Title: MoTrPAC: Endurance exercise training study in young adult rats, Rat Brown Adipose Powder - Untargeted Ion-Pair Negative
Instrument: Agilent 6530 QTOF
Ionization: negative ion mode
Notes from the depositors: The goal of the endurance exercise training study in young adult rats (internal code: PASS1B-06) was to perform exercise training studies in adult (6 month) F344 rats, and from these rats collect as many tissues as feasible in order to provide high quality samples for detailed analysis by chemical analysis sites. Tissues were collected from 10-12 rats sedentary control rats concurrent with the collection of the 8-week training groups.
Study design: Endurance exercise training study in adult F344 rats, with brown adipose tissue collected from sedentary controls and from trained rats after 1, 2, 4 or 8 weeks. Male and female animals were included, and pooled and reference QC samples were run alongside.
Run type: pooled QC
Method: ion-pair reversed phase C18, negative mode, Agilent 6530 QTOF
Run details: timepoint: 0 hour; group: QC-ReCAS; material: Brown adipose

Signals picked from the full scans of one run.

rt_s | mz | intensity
284 | 338.032 | 2.3e3
284 | 342.030 | 2.3e3
284 | 586.041 | 2.2e3
284 | 445.091 | 2.0e3
284 | 173.962 | 1.9e3
284 | 527.094 | 1.9e3
284 | 577.020 | 1.8e3
284 | 103.920 | 1.8e3
284 | 500.005 | 1.8e3
284 | 346.055 | 1.7e3
285 | 351.133 | 4.2e3
285 | 173.102 | 2.5e3
285 | 328.078 | 2.4e3
285 | 501.031 | 2.2e3
285 | 582.018 | 1.8e3
285 | 619.006 | 1.7e3
285 | 554.970 | 1.7e3
286 | 303.990 | 1.9e3
286 | 124.007 | 1.9e3
286 | 454.998 | 1.7e3
287 | 456.995 | 3.2e3
287 | 540.001 | 1.8e3
288 | 494.936 | 2.0e3
289 | 492.945 | 2.2e3
291 | 607.901 | 1.7e3
293 | 531.925 | 1.9e3
296 | 593.951 | 2.1e3
296 | 532.924 | 2.1e3
296 | 592.939 | 1.8e3
298 | 530.923 | 1.7e3
298 | 662.921 | 1.7e3
300 | 447.922 | 5.2e3
300 | 347.946 | 4.3e3
300 | 480.985 | 3.9e3
300 | 289.882 | 2.5e3
300 | 523.907 | 2.3e3
300 | 610.907 | 2.2e3
300 | 482.983 | 1.8e3
301 | 529.924 | 5.4e3
301 | 428.026 | 3.2e3
301 | 410.939 | 3.1e3
301 | 318.975 | 2.1e3
301 | 349.939 | 2.1e3
301 | 518.955 | 2.0e3
302 | 569.102 | 4.2e3
302 | 189.957 | 3.5e3
302 | 552.885 | 1.8e3
302 | 613.924 | 1.7e3
303 | 605.035 | 4.1e3
303 | 232.869 | 2.9e3
303 | 687.912 | 2.1e3
303 | 286.060 | 1.9e3
303 | 383.114 | 1.8e3
305 | 416.980 | 3.5e3
305 | 450.922 | 1.7e3
305 | 296.899 | 1.7e3
306 | 434.951 | 3.0e3
307 | 435.965 | 3.5e3
307 | 580.917 | 1.8e3
308 | 558.967 | 2.2e3
308 | 518.950 | 1.9e3
308 | 631.955 | 1.8e3
309 | 202.987 | 1.8e3
310 | 236.972 | 4.9e3
310 | 494.935 | 2.0e3
310 | 305.023 | 1.8e3
311 | 449.916 | 2.4e3
312 | 365.919 | 7.4e3
312 | 463.021 | 3.1e3
312 | 199.851 | 3.0e3
312 | 598.958 | 2.8e3
313 | 427.082 | 5.7e3
313 | 447.062 | 5.0e3
313 | 525.005 | 4.0e3
313 | 422.997 | 3.2e3
313 | 334.977 | 2.4e3
313 | 526.008 | 2.3e3
313 | 573.970 | 2.3e3
313 | 534.925 | 2.1e3
313 | 440.970 | 2.0e3
314 | 448.065 | 3.2e3
314 | 340.994 | 2.6e3
314 | 274.104 | 1.8e3
315 | 531.918 | 2.4e3
316 | 611.925 | 2.6e3
316 | 545.027 | 2.5e3
316 | 363.921 | 2.0e3
316 | 449.976 | 1.7e3
317 | 455.994 | 2.6e3
317 | 525.900 | 2.2e3
317 | 353.963 | 2.1e3
317 | 586.933 | 1.7e3
318 | 367.915 | 3.1e3
318 | 413.983 | 2.3e3
318 | 394.961 | 2.2e3
318 | 623.885 | 1.8e3
319 | 407.905 | 1.7e3
320 | 398.982 | 4.9e3
320 | 476.959 | 2.2e3
320 | 400.979 | 2.2e3
320 | 580.986 | 2.1e3
320 | 573.964 | 2.0e3
321 | 467.034 | 3.1e3
321 | 431.942 | 2.1e3
321 | 480.881 | 1.8e3
322 | 267.935 | 5.2e3
322 | 544.977 | 2.5e3
322 | 462.925 | 2.3e3
322 | 593.950 | 2.1e3
322 | 530.924 | 2.0e3
322 | 543.020 | 1.9e3
322 | 368.919 | 1.8e3
323 | 249.978 | 7.0e3
323 | 299.006 | 6.5e3
323 | 516.955 | 3.6e3
323 | 498.984 | 3.3e3
323 | 491.964 | 2.3e3
323 | 497.982 | 2.2e3
324 | 531.921 | 2.8e3
324 | 586.933 | 2.7e3
324 | 415.063 | 2.6e3
324 | 504.998 | 2.5e3
324 | 292.992 | 2.0e3
324 | 605.901 | 1.7e3
325 | 492.947 | 2.0e3
328 | 293.018 | 3.2e3
328 | 409.962 | 1.9e3
328 | 449.918 | 1.8e3
328 | 483.890 | 1.7e3
329 | 135.030 | 5.3e3
329 | 375.020 | 4.1e3
329 | 247.963 | 2.7e3
329 | 414.977 | 2.1e3
330 | 250.974 | 2.6e3
330 | 332.975 | 1.9e3
331 | 445.917 | 2.0e3
331 | 527.910 | 1.9e3
331 | 484.906 | 1.9e3
331 | 405.953 | 1.8e3
331 | 480.883 | 1.8e3
331 | 648.199 | 1.7e3
332 | 529.926 | 3.9e3
333 | 505.935 | 1.7e3
334 | 355.041 | 5.5e3
334 | 371.007 | 3.1e3
334 | 431.027 | 2.5e3
334 | 390.971 | 2.4e3
334 | 467.971 | 2.0e3
334 | 410.954 | 1.8e3
335 | 372.964 | 7.2e3
335 | 547.085 | 4.4e3
335 | 362.291 | 3.5e3
335 | 388.979 | 3.0e3
335 | 445.992 | 2.8e3
335 | 453.009 | 2.4e3
335 | 569.066 | 2.1e3
335 | 437.043 | 2.0e3
335 | 456.998 | 1.7e3
336 | 214.988 | 3.7e3
336 | 318.997 | 2.5e3
336 | 531.928 | 1.8e3
337 | 433.176 | 2.7e3
337 | 415.980 | 2.2e3
338 | 251.975 | 4.0e3
338 | 485.032 | 2.8e3
338 | 390.966 | 2.0e3
339 | 232.976 | 4.3e3
340 | 648.199 | 6.0e3
340 | 118.925 | 4.6e3
340 | 422.931 | 3.7e3
340 | 263.994 | 2.9e3
340 | 498.983 | 2.1e3
340 | 258.864 | 1.9e3
341 | 363.920 | 1.9e3
342 | 324.094 | 4.7e3
342 | 159.940 | 3.4e3
344 | 440.106 | 5.2e3
344 | 99.926 | 4.8e3
344 | 173.010 | 4.0e3
344 | 554.982 | 3.0e3
344 | 504.934 | 2.7e3
344 | 380.029 | 2.5e3
344 | 464.031 | 2.4e3
344 | 363.973 | 2.0e3
344 | 557.991 | 1.9e3
344 | 436.943 | 1.7e3
345 | 481.955 | 4.3e3
345 | 302.066 | 3.5e3
345 | 399.028 | 3.0e3
345 | 521.047 | 2.9e3
345 | 475.009 | 2.8e3
345 | 586.099 | 2.6e3
345 | 434.991 | 2.0e3
347 | 211.959 | 2.3e3
348 | 373.990 | 2.5e3
350 | 115.921 | 4.2e3
350 | 533.953 | 1.9e3
351 | 132.924 | 6.6e3
351 | 100.934 | 4.0e3
351 | 117.929 | 3.0e3
